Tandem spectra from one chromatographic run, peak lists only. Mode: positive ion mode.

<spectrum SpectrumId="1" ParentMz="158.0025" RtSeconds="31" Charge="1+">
<mz>75.9360 78.9976 97.0079 106.9922 111.9685 116.9620 125.0025</mz>
<I>8 36 39 100 27 15 60</I>
</spectrum>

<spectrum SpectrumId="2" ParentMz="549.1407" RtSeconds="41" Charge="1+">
<mz>145.0076 157.0075 171.0232 175.0181 187.0181 189.0141 199.0184 201.0137 205.0291 207.0246 211.0197 225.0344 229.0288 231.0249 241.0298 247.0388 259.0385 267.0444 277.0492 283.0398 289.0485 301.0482 307.0602 331.0608 349.0703 367.0803 369.0774 429.0983</mz>
<I>24 64 9 27 69 22 24 15 29 17 8 30 26 14 9 100 36 16 28 8 11 14 26 16 63 51 14 15</I>
</spectrum>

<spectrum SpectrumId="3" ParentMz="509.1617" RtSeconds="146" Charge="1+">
<mz>215.0312 217.0476 221.0788 229.0465 231.0620 247.0571 248.0616 249.0725 265.0680 267.0835</mz>
<I>8 9 7 8 6 100 4 14 45 25</I>
</spectrum>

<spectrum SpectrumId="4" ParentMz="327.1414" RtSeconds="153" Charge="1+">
<mz>155.0312 181.0495 221.0113 233.0122 239.0237 249.0066 251.0226 262.9289 267.0172 269.0320 281.0335 309.1318 327.1414</mz>
<I>3 4 5 4 2 4 17 5 6 12 4 7 100</I>
</spectrum>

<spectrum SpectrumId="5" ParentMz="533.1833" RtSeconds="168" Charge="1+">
<mz>149.0598 159.0440 177.0545 191.0701 195.0651 209.0807</mz>
<I>19 28 51 100 28 15</I>
</spectrum>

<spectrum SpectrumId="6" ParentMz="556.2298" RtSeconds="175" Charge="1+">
<mz>137.0600 149.0594 175.0757 177.0545 187.0754 191.0705 195.0652 209.0807 323.1269</mz>
<I>12 11 9 33 8 8 21 100 6</I>
</spectrum>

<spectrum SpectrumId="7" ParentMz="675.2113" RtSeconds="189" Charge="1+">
<mz>199.1117 229.1224 265.1093 297.0992 327.1598 351.1277 387.1814 391.1212 433.1823 449.1792 450.1346 451.1429 625.1722 675.2114</mz>
<I>10 22 12 5 10 4 25 8 27 4 5 100 8 70</I>
</spectrum>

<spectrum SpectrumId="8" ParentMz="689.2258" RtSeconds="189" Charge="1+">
<mz>265.1094 327.1612 387.1815 391.1219 433.1856 451.1430 625.1748 657.1982</mz>
<I>8 5 17 4 9 100 46 11</I>
</spectrum>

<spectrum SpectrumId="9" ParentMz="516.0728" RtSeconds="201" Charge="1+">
<mz>145.1013 159.0439 181.0494 190.0620 191.0702 191.9870 203.9865 206.0024 215.1428 220.9895 221.9966 232.9893 233.1533 233.9975 248.9842 250.9991 261.9920 263.9717 264.0076 265.0156 276.9794 277.9870 282.0193 292.1186 294.0194 295.9970 307.9971 309.0050</mz>
<I>6 16 8 4 100 7 4 4 48 11 10 17 72 6 14 12 14 42 9 16 11 24 9 5 6 4 33 19</I>
</spectrum>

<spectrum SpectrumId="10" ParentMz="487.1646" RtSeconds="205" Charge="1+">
<mz>85.0289 175.0731 197.0212 198.0291 199.0366 203.0678 229.0468 231.0625 235.0950 235.1157 245.0795 247.0574 263.0887 437.0833 441.1161 469.1111 487.1601</mz>
<I>5 18 17 8 9 100 42 24 6 4 6 7 88 10 10 9 27</I>
</spectrum>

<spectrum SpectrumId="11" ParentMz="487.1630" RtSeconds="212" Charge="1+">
<mz>85.0289 95.0857 97.0283 175.0724 197.0202 198.0298 199.0367 202.0598 203.0677 213.0525 217.0835 229.0469 231.0621 245.0785 247.0566 263.0888 293.1185 437.0820 469.1085 487.1661</mz>
<I>8 4 5 18 18 5 15 6 97 5 5 46 27 8 21 100 4 6 13 26</I>
</spectrum>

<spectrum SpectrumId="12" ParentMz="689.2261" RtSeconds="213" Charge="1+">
<mz>265.1098 297.1003 327.1605 387.1821 391.1231 451.1428 625.1751 657.1986</mz>
<I>8 5 5 15 6 100 52 19</I>
</spectrum>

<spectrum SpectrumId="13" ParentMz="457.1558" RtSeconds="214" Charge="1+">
<mz>149.0597 177.0545 191.0701 199.0364 202.0597 203.0677 213.0518 231.0625 248.0649 377.0992 395.1095 439.0923 457.1567</mz>
<I>9 19 10 54 5 8 11 100 6 6 18 10 25</I>
</spectrum>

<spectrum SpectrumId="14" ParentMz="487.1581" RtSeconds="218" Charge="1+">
<mz>85.0290 105.0703 127.0390 147.1166 175.0729 197.0204 198.0292 199.0368 203.0677 229.0468 231.0630 235.0948 245.0779 247.0574 263.0887 265.1252 325.1980 437.0798 469.1016 469.1512 469.2396 487.1569</mz>
<I>5 4 4 4 23 16 5 7 98 39 20 5 4 8 100 4 7 5 4 8 5 9</I>
</spectrum>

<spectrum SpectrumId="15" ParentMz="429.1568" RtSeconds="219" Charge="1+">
<mz>159.0440 161.0594 175.0386 189.0548 189.0781 190.0621 190.0829 191.0704 203.0697 205.0492 207.0647 221.0805 277.0853 305.0792 315.0629 319.0968 333.0739 337.1072 347.0922 351.0854 352.0941 365.0998 367.1170 379.1185 383.1120 397.1281 415.1387 429.1588</mz>
<I>11 10 10 47 14 8 19 32 10 12 12 97 11 16 11 10 12 9 11 10 8 36 20 16 9 100 10 22</I>
</spectrum>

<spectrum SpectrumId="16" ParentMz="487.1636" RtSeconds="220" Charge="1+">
<mz>85.0289 163.0752 175.0729 197.0211 199.0369 203.0677 229.0470 231.0627 235.0941 247.0575 263.0887 299.1292 437.0817 455.0944 469.1486 487.1566</mz>
<I>7 6 19 13 10 83 45 25 8 11 100 6 5 6 9 12</I>
</spectrum>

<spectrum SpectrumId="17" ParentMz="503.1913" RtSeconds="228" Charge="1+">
<mz>199.0364 213.0521 231.0626 263.0887</mz>
<I>26 5 100 13</I>
</spectrum>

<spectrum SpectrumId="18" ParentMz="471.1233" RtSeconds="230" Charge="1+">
<mz>149.0596 177.0544 191.0704 199.0365 203.0680 213.0160 213.0514 217.0476 229.0482 230.0549 231.0627 245.0417 389.0623 393.0943 403.0775 421.0882 435.1046 439.0986 453.1150 471.1249</mz>
<I>5 11 7 62 6 15 10 5 5 5 100 32 18 5 5 18 45 27 49 27</I>
</spectrum>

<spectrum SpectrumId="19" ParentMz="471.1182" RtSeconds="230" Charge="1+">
<mz>149.0598 177.0547 191.0702 198.0292 199.0365 203.0682 213.0159 213.0519 214.0241 217.0471 228.0390 229.0467 231.0627 245.0417 263.0529 389.0629 393.0919 403.0768 421.0901 425.1197 435.1047 439.0986 453.1154 471.1252</mz>
<I>6 13 12 6 56 5 23 7 5 6 4 5 100 42 5 21 9 6 23 6 51 28 54 37</I>
</spectrum>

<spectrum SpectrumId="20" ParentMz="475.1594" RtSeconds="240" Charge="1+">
<mz>199.0368 203.0679 231.0627 264.0771 281.0808 295.0959 296.1042 309.0758 323.0910 324.0984 351.0858 352.0938 355.1175 366.1094 379.0813 383.1121 397.1342 411.1066 425.1211 443.1333</mz>
<I>6 13 15 6 4 22 17 5 15 27 18 100 26 37 9 45 5 35 6 9</I>
</spectrum>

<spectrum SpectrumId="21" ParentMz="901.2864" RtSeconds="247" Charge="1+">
<mz>191.0699 197.0211 198.0285 199.0367 203.0682 229.0467 231.0621 373.0685 377.0963 405.0943 419.1084 423.1042 437.1201 455.1307 469.1450 543.4056</mz>
<I>4 15 16 10 5 100 22 14 8 31 8 18 95 61 6 4</I>
</spectrum>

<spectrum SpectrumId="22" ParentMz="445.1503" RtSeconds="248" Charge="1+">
<mz>131.0492 149.0597 159.0439 177.0544 189.0545 191.0701 205.0493 237.0744 335.0904 363.0860 367.1182 395.1126 413.1225</mz>
<I>5 4 37 13 5 100 23 4 6 9 6 7 10</I>
</spectrum>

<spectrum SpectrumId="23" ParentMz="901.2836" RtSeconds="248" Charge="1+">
<mz>191.0706 197.0211 198.0292 199.0372 203.9366 229.0470 229.0688 230.0543 231.0620 243.0647 322.1779 373.0672 377.1017 405.0931 423.1039 437.1198 455.1310 469.1467 487.1585 574.8060 607.1700 656.8146</mz>
<I>4 25 14 12 4 100 5 5 26 4 4 20 9 30 18 83 83 15 11 4 5 4</I>
</spectrum>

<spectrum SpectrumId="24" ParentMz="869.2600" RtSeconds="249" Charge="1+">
<mz>197.0207 198.0287 199.0365 229.0469 231.0627 373.0677 377.0995 405.0936 423.1042 437.1201 455.1311</mz>
<I>14 9 7 62 10 11 6 19 12 100 46</I>
</spectrum>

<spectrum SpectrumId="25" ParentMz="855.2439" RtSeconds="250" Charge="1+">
<mz>177.0547 189.0550 197.0210 198.0289 199.0362 215.0322 229.0469 231.0629 247.0577 345.0731 373.0679 377.0999 391.0769 405.0939 423.1053 437.1204 455.1304</mz>
<I>4 5 20 22 9 8 100 19 4 5 18 12 6 67 47 74 72</I>
</spectrum>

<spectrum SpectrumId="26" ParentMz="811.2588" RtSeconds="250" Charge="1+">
<mz>85.0290 159.0446 160.2102 189.0547 191.0701 197.0212 198.0290 199.0370 229.0468 231.0627 256.2350 345.0759 365.1032 373.0671 377.0996 379.1158 397.1280 405.0959 409.1219 423.1051 437.1210 455.1307</mz>
<I>9 9 4 15 56 13 18 13 100 35 4 5 7 19 12 33 18 30 6 26 85 83</I>
</spectrum>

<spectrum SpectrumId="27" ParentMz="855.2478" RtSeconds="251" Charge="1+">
<mz>88.8877 189.0544 191.0702 192.1082 197.0210 198.0289 199.0367 229.0472 231.0630 238.7954 345.0710 373.0675 377.0995 405.0937 423.1034 423.2321 437.1206 443.1878 448.1647 455.1299 484.1183</mz>
<I>7 11 10 7 24 27 19 100 15 8 8 29 14 63 46 8 86 9 7 70 7</I>
</spectrum>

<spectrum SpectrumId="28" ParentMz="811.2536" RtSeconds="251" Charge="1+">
<mz>91.9468 131.0492 159.0438 177.0550 189.0541 190.0626 191.0703 197.0215 198.0285 199.0369 203.0672 229.0470 231.0636 273.8463 365.1041 379.1175 397.1280 405.0974 423.1055 437.1206 455.1316 752.5891</mz>
<I>5 6 34 6 33 8 100 9 6 7 6 55 16 5 16 15 45 17 8 48 45 5</I>
</spectrum>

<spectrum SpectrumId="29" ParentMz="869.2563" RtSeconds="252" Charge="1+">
<mz>197.0214 198.0284 199.0369 229.0468 231.0635 314.2979 373.0672 377.0973 405.0952 423.1037 437.1205 455.1301 464.3023 614.7292 638.9075 846.5903</mz>
<I>17 9 10 100 10 5 11 7 24 12 62 33 5 5 5 5</I>
</spectrum>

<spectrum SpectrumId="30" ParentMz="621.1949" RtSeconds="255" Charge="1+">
<mz>131.0494 159.0441 173.0238 177.0550 189.0548 191.0701 205.0491 247.0766 275.0695 303.0652 317.0824 331.0582 335.0889 345.0745 363.0866 377.0993 395.1128 413.1422</mz>
<I>8 47 6 4 32 100 7 6 10 12 6 5 5 4 10 6 5 25</I>
</spectrum>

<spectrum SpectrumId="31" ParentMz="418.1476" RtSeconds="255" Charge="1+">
<mz>91.0545 119.0856 120.0892 131.0496 132.0522 159.0440 160.0472 161.0487 162.0518 167.0707 175.0390 176.0453 189.0547 190.0584 191.0707 192.0740 193.0489 193.0757 194.0780 208.0687 305.0812 350.1011 366.1039 367.1054 368.1104 398.1307 400.1367 418.1479</mz>
<I>4 6 5 7 7 36 38 22 13 4 8 8 17 20 82 100 5 71 44 6 5 5 6 5 39 4 49 13</I>
</spectrum>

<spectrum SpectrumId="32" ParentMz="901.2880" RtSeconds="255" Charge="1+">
<mz>197.0209 198.0295 199.0377 229.0471 229.0686 231.0626 345.0733 373.0681 377.0992 405.0926 419.1112 423.1076 437.1206 451.1385 455.1307 469.1472 875.1068</mz>
<I>21 9 10 100 6 19 4 10 8 21 5 9 90 9 63 19 4</I>
</spectrum>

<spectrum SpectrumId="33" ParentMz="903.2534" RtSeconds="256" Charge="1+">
<mz>105.9252 177.0780 189.0551 191.0699 197.0209 198.0279 199.0369 229.0470 231.0630 245.0202 315.9899 373.0701 393.0649 405.0933 409.1261 421.0674 437.1197 439.0736 453.0903 455.1322 466.6819 471.1055 471.1619 473.3587 554.5067 831.9076 855.6617</mz>
<I>6 5 7 7 21 14 17 100 36 32 6 16 12 23 7 20 70 10 28 56 6 26 21 6 7 8 6</I>
</spectrum>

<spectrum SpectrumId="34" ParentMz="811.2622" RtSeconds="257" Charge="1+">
<mz>159.0440 189.0545 191.0701 229.0473 365.1022 397.1277 437.1218 455.1319</mz>
<I>32 25 100 6 19 46 6 5</I>
</spectrum>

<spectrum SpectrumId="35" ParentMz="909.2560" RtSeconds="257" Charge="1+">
<mz>76.0291 87.9054 101.0884 173.2127 174.9975 197.0219 199.0369 221.0183 229.0468 231.0634 253.0440 253.0656 285.0372 295.6767 298.3470 303.0631 325.0428 363.1208 391.1138 405.0964 437.1212 444.7738 455.1293 459.1017 823.4385 837.2561</mz>
<I>5 9 7 7 6 22 13 35 100 19 96 10 8 7 7 10 10 18 31 23 77 8 45 58 8 8</I>
</spectrum>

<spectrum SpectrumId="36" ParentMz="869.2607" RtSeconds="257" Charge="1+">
<mz>197.0208 198.0291 199.0363 229.0469 231.0623 373.0682 405.0941 423.1064 437.1201 455.1308</mz>
<I>20 8 11 100 15 27 48 8 76 46</I>
</spectrum>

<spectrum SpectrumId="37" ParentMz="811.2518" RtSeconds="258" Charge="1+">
<mz>159.0440 189.0542 190.0616 191.0701 229.0466 365.1016 397.1274 437.1187</mz>
<I>31 27 5 100 5 17 44 5</I>
</spectrum>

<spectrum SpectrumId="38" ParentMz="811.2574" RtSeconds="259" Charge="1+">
<mz>159.0439 189.0542 191.0701 365.1021 397.1279</mz>
<I>34 25 100 18 43</I>
</spectrum>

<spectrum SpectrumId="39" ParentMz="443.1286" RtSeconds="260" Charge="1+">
<mz>159.0439 177.0542 189.0542 190.0619 191.0699 192.0739 207.0649 235.0751 263.0718 267.1016 281.0790 291.0645 295.0971 296.1025 323.0920 324.0996 351.0861 352.0924 355.1180 365.1021 366.1089 379.0802 383.1100 391.0486 393.0581 397.1274 411.1075 443.1297</mz>
<I>34 11 43 27 100 14 15 13 17 13 9 9 43 10 21 20 34 54 21 16 21 24 35 10 10 13 37 16</I>
</spectrum>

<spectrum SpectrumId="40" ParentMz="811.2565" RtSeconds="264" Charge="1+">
<mz>131.0491 159.0438 189.0546 190.0613 191.0701 229.0471 365.1016 397.1276 437.1220 455.1328</mz>
<I>4 24 25 5 100 7 16 39 5 4</I>
</spectrum>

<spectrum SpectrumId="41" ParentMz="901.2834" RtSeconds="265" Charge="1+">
<mz>197.0207 198.0283 199.0362 211.0373 229.0469 231.0623 373.0681 377.0990 395.9940 405.0930 423.1045 437.1196 451.1343 455.1297 469.1485 638.8604 872.1165 872.2814</mz>
<I>17 11 8 4 100 16 11 11 4 20 6 74 14 43 33 4 5 4</I>
</spectrum>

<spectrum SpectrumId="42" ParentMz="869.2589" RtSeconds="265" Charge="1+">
<mz>82.0104 112.9307 114.1086 189.0549 191.0704 196.0219 197.0222 198.0283 199.0367 229.0468 229.0689 231.0638 294.1204 373.0680 397.1284 405.0967 423.1054 437.1206 437.2617 455.1305 827.8008</mz>
<I>4 4 4 5 7 4 19 10 6 100 6 16 4 9 8 21 5 64 4 41 5</I>
</spectrum>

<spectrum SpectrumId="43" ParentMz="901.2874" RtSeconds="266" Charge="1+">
<mz>189.0550 197.0206 198.0287 199.0362 229.0468 231.0617 373.0662 377.0986 405.0928 419.1112 437.1198 451.1351 455.1314 469.1475 570.6288 640.5927</mz>
<I>5 19 14 15 100 18 18 5 17 5 88 12 50 39 4 5</I>
</spectrum>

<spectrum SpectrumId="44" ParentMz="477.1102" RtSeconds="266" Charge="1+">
<mz>90.9773 147.0025 195.0393 221.0183 229.0462 253.0445 275.0664 303.0626 317.0779 325.0443 329.0762 335.0894 335.1269 349.0474 357.0684 359.0854 363.1206 391.1159 413.0984 441.0898 459.1030</mz>
<I>4 5 9 51 5 100 4 13 9 11 4 9 5 4 5 5 24 17 9 4 6</I>
</spectrum>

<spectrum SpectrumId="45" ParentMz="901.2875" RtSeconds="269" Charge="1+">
<mz>171.1558 197.0207 198.0288 199.0370 229.0466 231.0630 373.0688 377.0991 405.0939 409.1245 419.1120 423.1024 437.1201 451.1348 455.1310 469.1456</mz>
<I>4 22 10 13 100 21 15 5 20 6 12 10 81 8 62 36</I>
</spectrum>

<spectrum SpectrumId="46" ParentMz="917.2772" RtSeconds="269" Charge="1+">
<mz>197.0215 198.0292 199.0374 229.0471 231.0625 245.0794 373.0701 377.1000 405.0963 437.1207 455.1299 485.1406 759.1688</mz>
<I>17 12 9 100 18 7 12 6 22 76 53 48 4</I>
</spectrum>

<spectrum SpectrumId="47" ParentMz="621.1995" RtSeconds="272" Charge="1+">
<mz>159.0440 172.8505 173.0237 177.0546 189.0546 191.0701 192.0787 192.1056 203.0703 205.0494 223.0965 247.0754 257.0586 275.0714 277.0861 303.0659 335.0930 345.0766</mz>
<I>42 4 8 10 34 100 18 4 5 23 5 8 4 17 6 12 13 5</I>
</spectrum>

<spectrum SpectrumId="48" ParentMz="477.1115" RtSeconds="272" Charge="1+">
<mz>90.9770 95.8924 99.1132 147.0029 165.0910 191.0690 195.0394 198.0279 199.0348 221.0180 229.0481 239.0291 253.0443 253.0703 303.0629 307.0972 309.9632 315.8600 317.0787 325.0446 327.0869 335.0900 335.1238 349.0419 358.0164 363.1203 373.2540 391.1143</mz>
<I>8 6 5 9 7 6 7 6 8 51 8 6 100 7 16 5 6 5 5 8 8 7 6 5 6 21 5 10</I>
</spectrum>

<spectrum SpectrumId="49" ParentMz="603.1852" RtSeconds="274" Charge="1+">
<mz>131.0493 159.0439 173.0237 177.0550 189.0547 191.0337 191.0701 192.0780 205.0490 219.0804 275.0703 303.0642 305.0780 335.0933 345.0757 363.0853 395.1101 603.1805</mz>
<I>7 46 11 7 24 4 100 21 15 4 5 7 4 5 4 5 7 14</I>
</spectrum>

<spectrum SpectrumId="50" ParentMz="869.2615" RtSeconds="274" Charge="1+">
<mz>197.0210 198.0285 199.0367 229.0469 230.0542 231.0622 373.0682 377.0992 405.0939 423.1061 437.1198 455.1303</mz>
<I>21 18 10 100 6 18 14 9 35 11 91 53</I>
</spectrum>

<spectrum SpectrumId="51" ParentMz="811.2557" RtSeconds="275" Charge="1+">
<mz>197.0208 198.0286 199.0364 229.0469 231.0627 373.0676 377.0988 379.1147 405.0940 423.1045 437.1201 455.1308</mz>
<I>20 11 8 100 13 14 7 77 24 9 73 48</I>
</spectrum>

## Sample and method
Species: Stachytarpheta cayennensis
MS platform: Q Exactive
Extract: methanol-water (4:1)
Material: plant
Method: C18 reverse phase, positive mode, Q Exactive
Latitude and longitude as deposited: 21.59 N, 157.96 W
Study: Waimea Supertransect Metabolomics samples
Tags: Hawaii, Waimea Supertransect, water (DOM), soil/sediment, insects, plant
